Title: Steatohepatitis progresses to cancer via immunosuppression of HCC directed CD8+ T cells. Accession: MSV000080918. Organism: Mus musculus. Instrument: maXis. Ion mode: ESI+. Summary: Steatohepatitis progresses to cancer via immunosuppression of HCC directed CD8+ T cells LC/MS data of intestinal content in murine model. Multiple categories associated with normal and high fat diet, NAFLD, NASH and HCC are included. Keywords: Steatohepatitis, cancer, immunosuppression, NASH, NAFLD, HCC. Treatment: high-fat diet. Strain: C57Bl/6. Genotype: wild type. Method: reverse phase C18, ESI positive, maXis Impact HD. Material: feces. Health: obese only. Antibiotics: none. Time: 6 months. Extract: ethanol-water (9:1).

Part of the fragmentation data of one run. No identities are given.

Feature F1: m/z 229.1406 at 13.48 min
peaks = [(107.0637, 8), (119.9581, 7), (119.9747, 6), (148.1041, 8), (151.0763, 6), (162.9683, 7), (164.0009, 10), (169.1013, 4), (181.9764, 5), (184.8876, 4), (229.1398, 100)]

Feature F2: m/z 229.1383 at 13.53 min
peaks = [(119.9702, 6), (145.9501, 7), (148.0832, 6), (151.0850, 5), (163.9635, 5), (165.1597, 5), (186.9804, 15), (211.1834, 6), (223.2461, 6), (229.1377, 100)]

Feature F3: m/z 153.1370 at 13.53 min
peaks = [(97.0697, 7), (153.1372, 100)]

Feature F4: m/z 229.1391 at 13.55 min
peaks = [(119.9732, 16), (121.9697, 8), (145.9492, 7), (148.0865, 6), (163.9703, 7), (166.0968, 5), (171.0932, 5), (175.0995, 6), (184.8828, 14), (205.9885, 10), (212.1296, 9), (229.1397, 100)]

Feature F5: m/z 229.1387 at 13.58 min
peaks = [(95.0817, 8), (148.0880, 13), (174.0973, 6), (181.9773, 6), (182.8974, 8), (229.1380, 100)]

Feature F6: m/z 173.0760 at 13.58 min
peaks = [(151.9879, 18), (173.0753, 100)]

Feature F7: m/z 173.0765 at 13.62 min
peaks = [(87.0447, 12), (130.0580, 9), (133.9283, 9), (173.0774, 100)]

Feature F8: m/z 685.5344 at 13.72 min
peaks = [(101.0686, 2), (142.9376, 2), (253.2516, 2), (263.1617, 6), (264.2695, 6), (265.1777, 2), (265.2432, 2), (271.2798, 1), (280.2577, 2), (282.2759, 14), (283.2856, 1), (300.2824, 4), (359.0135, 1), (427.1485, 1), (582.0670, 1), (617.5224, 3), (621.9019, 2), (646.6127, 4), (648.6160, 1), (664.6262, 5), (665.6273, 3), (666.6362, 5), (667.6357, 3), (682.5268, 2), (682.6355, 26), (683.5188, 11), (683.6416, 8), (685.5347, 100)]

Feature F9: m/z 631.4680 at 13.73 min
peaks = [(168.0654, 4), (179.1443, 3), (182.0269, 5), (264.2252, 4), (267.1347, 9), (279.0883, 3), (324.2040, 34), (325.1987, 6), (474.3118, 6), (475.3127, 7), (530.3717, 6), (548.5978, 5), (567.9936, 3), (586.4349, 7), (587.4465, 4), (588.5319, 5), (599.4307, 3), (613.5258, 3), (626.8440, 5), (628.0852, 3), (628.4128, 12), (628.4943, 7), (628.5453, 7), (629.1297, 4), (629.4335, 7), (629.5157, 41), (629.6132, 5), (631.4678, 100)]

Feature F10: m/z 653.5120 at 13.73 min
peaks = [(97.1000, 4), (187.1471, 4), (189.1244, 4), (247.2378, 4), (248.2394, 4), (252.2664, 4), (259.1653, 4), (259.2013, 5), (264.2625, 10), (270.2756, 4), (282.2791, 11), (283.2812, 7), (291.1797, 4), (307.2637, 11), (308.2634, 6), (330.2551, 5), (346.2458, 4), (397.2674, 4), (609.4171, 4), (615.5317, 5), (621.5990, 6), (637.5300, 4), (638.6033, 9), (639.6047, 9), (650.0267, 6), (650.4543, 5), (651.4937, 19), (653.5122, 100)]

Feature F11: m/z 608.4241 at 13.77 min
peaks = [(193.1186, 2), (199.1463, 2), (217.1502, 2), (233.2291, 2), (233.7698, 2), (267.1355, 3), (275.1995, 2), (302.1730, 2), (317.0542, 2), (325.1992, 2), (330.2540, 5), (347.1685, 2), (357.2855, 2), (364.2351, 2), (370.2232, 2), (417.1483, 3), (433.4024, 2), (435.2155, 2), (450.4084, 2), (471.3835, 2), (493.2901, 2), (564.2797, 2), (565.5624, 2), (604.3100, 4), (605.3835, 3), (605.4742, 4), (606.4461, 6), (608.4207, 100)]

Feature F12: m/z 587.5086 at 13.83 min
peaks = [(119.0837, 5), (133.1028, 6), (135.1150, 5), (142.1226, 3), (161.1313, 11), (171.1105, 4), (221.1926, 4), (268.2594, 4), (277.2149, 3), (294.2693, 3), (329.2392, 3), (349.2950, 3), (355.1443, 3), (403.3623, 3), (408.3388, 5), (417.3882, 5), (523.2348, 4), (539.5494, 4), (541.4799, 4), (569.4898, 15), (570.5089, 10), (575.5125, 5), (584.4562, 4), (584.5073, 4), (584.5663, 8), (585.4843, 17), (585.5591, 8), (587.5068, 100)]

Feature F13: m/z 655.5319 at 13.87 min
peaks = [(137.0557, 1), (193.1245, 1), (247.1671, 4), (248.1729, 1), (261.2206, 2), (346.2502, 8), (347.2574, 1), (348.2575, 2), (486.9276, 1), (586.5223, 2), (587.5237, 2), (611.9016, 1), (616.5035, 2), (652.4941, 3), (653.3921, 1), (653.5130, 59), (655.5313, 100)]

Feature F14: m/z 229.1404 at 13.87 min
peaks = [(137.9864, 11), (142.9961, 15), (145.9537, 26), (163.9626, 9), (184.8916, 20), (189.1114, 8), (211.1253, 5), (229.1421, 100)]

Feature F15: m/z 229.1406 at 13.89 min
peaks = [(99.9719, 12), (145.9526, 18), (148.0698, 10), (162.9079, 12), (165.9613, 8), (187.9702, 11), (200.1393, 10), (205.1423, 18), (229.1392, 100)]

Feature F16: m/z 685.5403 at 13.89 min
peaks = [(81.0719, 1), (123.0425, 1), (144.1133, 2), (257.2179, 1), (260.1695, 2), (263.1590, 3), (282.2800, 1), (283.2896, 2), (287.3105, 1), (300.3192, 1), (324.2000, 2), (445.3654, 2), (485.3981, 2), (585.4580, 2), (587.5234, 2), (588.4581, 2), (596.5328, 2), (602.3821, 2), (631.4686, 4), (677.5522, 3), (682.4640, 2), (682.5508, 7), (683.0497, 3), (683.3817, 2), (683.5132, 10), (683.6425, 1), (683.9078, 2), (685.5400, 100)]

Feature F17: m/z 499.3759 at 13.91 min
peaks = [(101.0698, 4), (133.0244, 34), (134.0256, 2), (185.0085, 3), (262.1693, 4), (296.8646, 3), (297.2303, 4), (299.1515, 4), (318.2434, 3), (321.2820, 2), (329.1024, 4), (361.0111, 4), (379.3801, 2), (398.0070, 3), (399.2737, 3), (411.3227, 6), (412.3270, 3), (413.3189, 2), (414.2310, 3), (432.9745, 4), (435.1855, 4), (473.7963, 5), (492.8833, 3), (496.4690, 4), (497.2532, 5), (497.3837, 3), (499.3717, 100)]

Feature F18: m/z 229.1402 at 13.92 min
peaks = [(115.9710, 5), (129.9703, 7), (131.0692, 7), (145.0748, 10), (163.9671, 12), (181.9801, 6), (182.1137, 9), (186.1087, 7), (186.9872, 7), (187.9747, 7), (189.1123, 6), (190.1180, 8), (229.1382, 100)]

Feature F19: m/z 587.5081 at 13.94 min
peaks = [(133.1036, 4), (145.0636, 4), (161.1043, 4), (161.1302, 4), (177.0849, 4), (190.1622, 5), (264.2701, 5), (273.2017, 4), (273.2282, 7), (290.2187, 4), (312.2471, 4), (343.2703, 4), (345.2839, 4), (361.3170, 4), (375.3321, 4), (445.3994, 4), (518.4489, 4), (541.4445, 4), (551.4864, 6), (566.5920, 4), (569.4943, 4), (570.5158, 5), (579.4885, 6), (584.4684, 5), (584.5074, 7), (584.5709, 7), (585.4651, 8), (587.5061, 100)]

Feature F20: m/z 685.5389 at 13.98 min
peaks = [(117.0884, 3), (177.0694, 3), (210.1490, 2), (216.1264, 2), (226.0904, 2), (241.1804, 4), (267.2044, 2), (274.9187, 2), (283.2900, 3), (284.2643, 2), (324.2050, 2), (325.2050, 4), (343.2843, 2), (358.2845, 2), (373.9179, 3), (375.2340, 3), (485.3965, 3), (498.0926, 2), (588.6816, 3), (620.4526, 4), (621.3539, 2), (622.2405, 3), (666.6344, 2), (681.5334, 3), (682.5477, 4), (682.6456, 3), (683.4983, 6), (685.5406, 100)]

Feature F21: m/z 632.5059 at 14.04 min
peaks = [(129.0711, 8), (151.0732, 6), (152.0771, 6), (190.1092, 6), (201.1126, 77), (202.1224, 9), (205.1241, 6), (216.1371, 100), (217.1427, 30), (218.1466, 16), (247.1634, 6), (324.2047, 10), (328.8687, 6), (336.1588, 6), (350.1893, 6), (366.2002, 11), (415.3583, 49), (416.3532, 7), (563.4578, 7), (577.4638, 6), (577.5220, 6), (615.4304, 6), (615.5523, 8), (616.4719, 19), (617.4735, 6), (629.5095, 47), (630.5134, 27), (632.4975, 72)]

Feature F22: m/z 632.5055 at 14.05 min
peaks = [(121.1008, 8), (141.9324, 6), (151.0775, 12), (173.0798, 7), (191.1064, 8), (201.1151, 52), (202.1216, 23), (216.1369, 100), (217.1441, 48), (217.1849, 5), (218.1439, 9), (242.1254, 6), (267.1306, 8), (324.1948, 5), (415.3589, 34), (416.3620, 7), (445.1447, 6), (517.4218, 6), (563.4564, 6), (576.4453, 7), (585.5280, 6), (616.4795, 13), (616.5289, 8), (617.4681, 5), (629.0988, 8), (629.5145, 46), (630.5149, 10), (632.5024, 67)]

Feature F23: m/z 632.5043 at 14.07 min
peaks = [(147.1189, 5), (151.0721, 17), (185.1028, 5), (201.1121, 36), (202.1189, 14), (216.1380, 100), (217.1134, 7), (217.1430, 45), (218.1497, 14), (233.1667, 5), (243.2016, 4), (311.1447, 6), (325.2181, 4), (356.0680, 5), (415.3534, 36), (416.3628, 11), (514.0913, 4), (562.5175, 6), (565.4713, 5), (586.4408, 4), (616.3925, 5), (616.4391, 5), (616.4807, 13), (617.4688, 7), (629.5078, 25), (630.4641, 5), (630.5222, 12), (632.5068, 53)]

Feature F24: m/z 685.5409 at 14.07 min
peaks = [(96.9220, 5), (125.0642, 3), (135.9696, 3), (223.1301, 3), (263.1555, 2), (268.1309, 2), (290.8176, 2), (326.9648, 3), (364.3373, 2), (403.2867, 2), (425.3967, 2), (487.4123, 6), (513.2593, 2), (612.5038, 2), (615.4864, 3), (618.5556, 3), (631.4708, 3), (632.4669, 2), (633.4710, 3), (647.4813, 2), (651.4861, 3), (682.3903, 2), (682.5544, 8), (682.6472, 3), (683.5075, 14), (683.5620, 9), (683.6321, 3), (685.5376, 100)]

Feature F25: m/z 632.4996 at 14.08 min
peaks = [(115.0533, 5), (123.1148, 7), (151.0754, 11), (172.0724, 8), (173.0807, 12), (177.0905, 5), (186.0882, 6), (188.1078, 6), (201.1145, 36), (202.1213, 13), (216.1392, 94), (217.1451, 62), (218.1468, 10), (228.1623, 5), (235.1357, 4), (310.1420, 5), (334.1643, 7), (415.3610, 54), (573.5158, 4), (591.4656, 4), (616.4624, 6), (617.4796, 6), (628.9916, 4), (629.3990, 5), (629.4416, 7), (629.5111, 35), (630.5095, 23), (632.5080, 100)]

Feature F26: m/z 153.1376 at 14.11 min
peaks = [(112.1128, 4), (153.1377, 100)]

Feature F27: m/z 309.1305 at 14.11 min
peaks = [(80.9473, 9), (90.9767, 9), (127.0778, 15), (140.9018, 14), (152.9968, 10), (169.0773, 6), (219.1721, 11), (268.2995, 11), (271.0623, 7), (271.2773, 11), (292.1558, 9), (302.2534, 6), (307.1005, 5), (307.1630, 26), (309.1298, 100)]

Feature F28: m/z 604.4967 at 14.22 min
peaks = [(129.0413, 2), (175.1172, 2), (179.1746, 2), (186.0803, 2), (204.1013, 2), (218.0255, 2), (220.2149, 2), (329.1944, 4), (333.0233, 2), (349.1394, 2), (365.3120, 2), (376.1820, 2), (391.2143, 2), (395.1757, 2), (431.3931, 3), (441.3499, 2), (452.2682, 2), (468.8941, 2), (471.3068, 2), (488.7617, 3), (493.4387, 2), (561.9721, 2), (581.3066, 3), (587.4482, 2), (591.8542, 2), (602.4542, 9), (602.5339, 5), (604.4895, 100)]

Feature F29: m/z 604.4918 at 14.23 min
peaks = [(123.0526, 3), (138.0564, 3), (138.0911, 3), (169.1942, 3), (176.0781, 3), (188.0976, 3), (205.0234, 2), (216.9214, 3), (310.8981, 2), (321.1360, 2), (325.3068, 2), (338.1708, 2), (376.1826, 2), (390.2142, 2), (446.2659, 3), (460.2930, 6), (498.4176, 2), (516.3342, 4), (563.4053, 2), (567.4490, 3), (589.7148, 2), (601.4314, 3), (601.4688, 2), (601.5541, 5), (602.4510, 21), (602.5111, 4), (602.9108, 4), (604.4954, 100)]

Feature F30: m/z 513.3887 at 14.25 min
peaks = [(137.0968, 4), (142.9380, 6), (147.0386, 22), (148.0404, 3), (174.9941, 3), (246.0339, 5), (253.0987, 4), (271.0148, 2), (285.1491, 3), (318.0671, 4), (328.1705, 3), (342.3295, 3), (412.3191, 3), (428.2664, 4), (443.9139, 2), (469.3357, 3), (472.9629, 2), (487.8102, 3), (497.2771, 3), (510.3781, 3), (511.2957, 3), (511.4214, 2), (513.3912, 100)]

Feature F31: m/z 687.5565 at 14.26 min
peaks = [(96.9236, 4), (101.0739, 3), (236.1623, 3), (247.1710, 3), (263.1577, 5), (281.8437, 3), (298.2718, 3), (300.2307, 3), (303.2277, 3), (313.2702, 3), (346.9039, 3), (439.4310, 4), (485.4698, 4), (488.4091, 3), (548.4252, 3), (549.5032, 3), (553.3579, 3), (575.5435, 5), (601.3615, 4), (633.4799, 10), (634.4909, 3), (684.1702, 3), (684.5048, 6), (684.5441, 5), (684.6189, 5), (685.4314, 6), (685.5420, 30), (687.5553, 100)]

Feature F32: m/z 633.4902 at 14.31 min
peaks = [(193.1952, 2), (201.1119, 3), (202.1188, 3), (241.1180, 3), (242.1221, 3), (247.2444, 3), (305.1121, 3), (324.1967, 4), (325.2741, 3), (326.2115, 4), (358.3009, 2), (366.2024, 3), (452.4191, 3), (460.8179, 3), (479.4670, 2), (494.2027, 2), (547.4869, 2), (565.4504, 2), (616.4758, 9), (617.4764, 3), (630.5168, 6), (631.4144, 6), (631.4652, 8), (631.5242, 14), (631.5851, 3), (631.7885, 3), (631.9345, 2), (633.4869, 100)]

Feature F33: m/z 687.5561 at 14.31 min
peaks = [(83.0529, 2), (137.0439, 2), (289.1342, 2), (292.2664, 2), (293.1343, 2), (299.2652, 3), (391.2425, 2), (413.2733, 2), (433.3383, 2), (487.4189, 6), (488.4226, 2), (545.4200, 3), (546.4077, 2), (549.4757, 2), (620.4528, 2), (631.4701, 3), (631.5301, 2), (633.4968, 9), (639.4127, 3), (667.6509, 3), (683.5007, 3), (684.4916, 5), (684.5741, 4), (684.6366, 7), (684.9608, 3), (685.4404, 5), (685.5385, 24), (687.5522, 100)]

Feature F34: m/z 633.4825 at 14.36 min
peaks = [(95.0511, 2), (158.9625, 2), (202.1197, 3), (217.1509, 2), (282.8643, 2), (324.1569, 2), (324.2046, 6), (326.1297, 3), (337.9447, 2), (343.1092, 2), (354.2078, 2), (444.2742, 2), (561.4172, 2), (562.4991, 3), (565.4399, 2), (566.4530, 3), (567.4410, 3), (586.5238, 3), (591.3300, 2), (615.4820, 2), (616.4680, 9), (617.4691, 4), (630.4706, 4), (630.5139, 3), (631.3417, 3), (631.4601, 8), (631.5236, 23), (633.4855, 100)]

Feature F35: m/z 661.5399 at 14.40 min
peaks = [(117.1434, 4), (123.0801, 2), (161.0274, 2), (163.1466, 2), (263.1629, 9), (264.1657, 2), (267.1339, 3), (324.2029, 4), (349.1592, 2), (352.2331, 5), (421.3675, 5), (521.4189, 2), (527.4812, 2), (548.6418, 2), (583.3864, 2), (591.4785, 15), (592.4789, 5), (593.4828, 3), (599.4788, 2), (600.5258, 2), (649.4393, 3), (657.5387, 3), (658.5442, 37), (659.4124, 5), (659.4852, 11), (659.5594, 12), (659.8021, 2), (661.5379, 100)]

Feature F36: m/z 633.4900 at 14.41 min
peaks = [(133.9818, 2), (175.0632, 2), (187.0750, 2), (202.1215, 6), (213.0831, 3), (227.1033, 4), (241.1136, 2), (267.1334, 4), (287.2209, 3), (292.2398, 2), (306.1396, 5), (324.2036, 7), (326.2191, 6), (327.2242, 2), (338.1794, 5), (349.1789, 2), (351.1818, 6), (366.2003, 4), (415.3526, 2), (543.6390, 2), (615.4817, 2), (616.4697, 9), (617.4724, 3), (630.4766, 2), (630.5205, 2), (631.4614, 7), (631.5203, 18), (633.4859, 100)]

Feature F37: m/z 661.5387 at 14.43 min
peaks = [(113.0954, 2), (123.0418, 2), (124.0871, 2), (175.1406, 2), (185.0024, 2), (249.7247, 2), (263.1608, 22), (264.1625, 5), (297.0905, 2), (335.1882, 2), (397.2409, 2), (421.3671, 9), (422.3764, 5), (423.3749, 3), (457.4011, 4), (461.4021, 2), (521.3956, 2), (522.4281, 2), (547.2470, 2), (590.4626, 2), (591.4198, 2), (591.4758, 4), (592.4785, 2), (658.3861, 4), (658.5504, 29), (658.6423, 3), (659.5016, 14), (661.5376, 100)]

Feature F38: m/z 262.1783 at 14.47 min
peaks = [(115.9612, 5), (121.0803, 11), (124.0499, 9), (126.0873, 5), (134.9981, 8), (159.0355, 8), (203.1310, 10), (216.1120, 6), (217.8905, 10), (220.0760, 8), (230.8482, 11), (262.1759, 100)]

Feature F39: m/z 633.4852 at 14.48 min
peaks = [(142.0795, 1), (151.0773, 3), (182.0982, 2), (202.1226, 6), (226.9483, 2), (282.2799, 2), (310.1613, 2), (311.1836, 2), (324.2034, 3), (326.2177, 2), (338.1684, 3), (349.1843, 4), (351.1767, 2), (366.2064, 3), (451.4216, 2), (567.4721, 8), (573.5223, 2), (588.4488, 1), (610.5145, 1), (616.4771, 8), (617.4688, 9), (630.4796, 3), (630.5352, 3), (630.9452, 1), (631.4103, 2), (631.4537, 3), (631.5315, 10), (633.4875, 100)]

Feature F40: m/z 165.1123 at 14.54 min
peaks = [(107.0565, 7), (119.9766, 5), (123.0809, 8), (124.0859, 13), (145.9529, 14), (148.0826, 9), (165.1104, 100)]

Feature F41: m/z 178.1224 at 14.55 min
peaks = [(119.0507, 18), (120.0531, 9), (120.0780, 4), (122.0867, 8), (124.0927, 4), (161.0689, 10), (163.1106, 10), (176.0890, 10), (178.1196, 100)]

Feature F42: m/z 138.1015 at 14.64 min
peaks = [(116.9704, 12), (138.1029, 100)]

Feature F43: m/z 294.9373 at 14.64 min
peaks = [(90.9760, 59), (91.9794, 5), (148.0877, 3), (157.0610, 3), (158.1862, 6), (158.9368, 5), (158.9630, 56), (200.1210, 2), (213.1118, 3), (214.1352, 3), (214.2138, 2), (226.9505, 100), (227.9529, 7), (238.8841, 3), (252.9276, 4), (254.2801, 10), (266.0947, 3), (280.0359, 3), (293.1742, 2)]

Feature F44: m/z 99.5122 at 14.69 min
peaks = [(79.0003, 13), (79.9973, 6), (88.0036, 50), (88.9994, 7), (97.0097, 100), (98.0061, 36)]

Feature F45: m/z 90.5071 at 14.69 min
peaks = [(79.0010, 23), (79.9981, 19), (82.0175, 8), (83.9976, 7), (87.0053, 52), (88.0044, 100), (88.0259, 7), (89.0037, 40)]

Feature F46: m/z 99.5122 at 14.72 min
peaks = [(74.9367, 5), (76.9611, 2), (78.9983, 6), (79.0181, 3), (82.9967, 3), (83.9973, 4), (87.0043, 45), (88.0046, 71), (89.0024, 22), (90.0093, 3), (92.9524, 3), (96.0105, 38), (97.0088, 100), (98.0074, 28)]

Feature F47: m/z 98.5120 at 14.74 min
peaks = [(77.9989, 14), (79.0009, 12), (82.9954, 3), (83.9974, 4), (87.0048, 100), (88.0042, 31), (88.0264, 6), (89.0045, 4), (95.0096, 9), (96.0088, 88), (97.0091, 75)]

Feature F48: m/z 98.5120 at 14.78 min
peaks = [(77.9998, 10), (86.0072, 13), (87.0043, 100), (87.1005, 3), (88.0052, 8), (90.9503, 7), (91.0079, 3), (95.0124, 6), (96.0094, 76), (97.0086, 20)]

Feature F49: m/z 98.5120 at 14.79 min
peaks = [(77.8818, 3), (77.9983, 19), (79.0063, 2), (82.9995, 5), (86.0074, 8), (87.0039, 100), (88.0063, 4), (89.0005, 2), (90.9468, 4), (96.0093, 57), (97.0093, 21)]

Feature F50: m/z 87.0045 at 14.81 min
peaks = [(77.0024, 100), (78.5022, 90), (87.0040, 93)]

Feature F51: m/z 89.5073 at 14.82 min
peaks = [(77.9995, 10), (86.0063, 7), (87.0043, 100)]
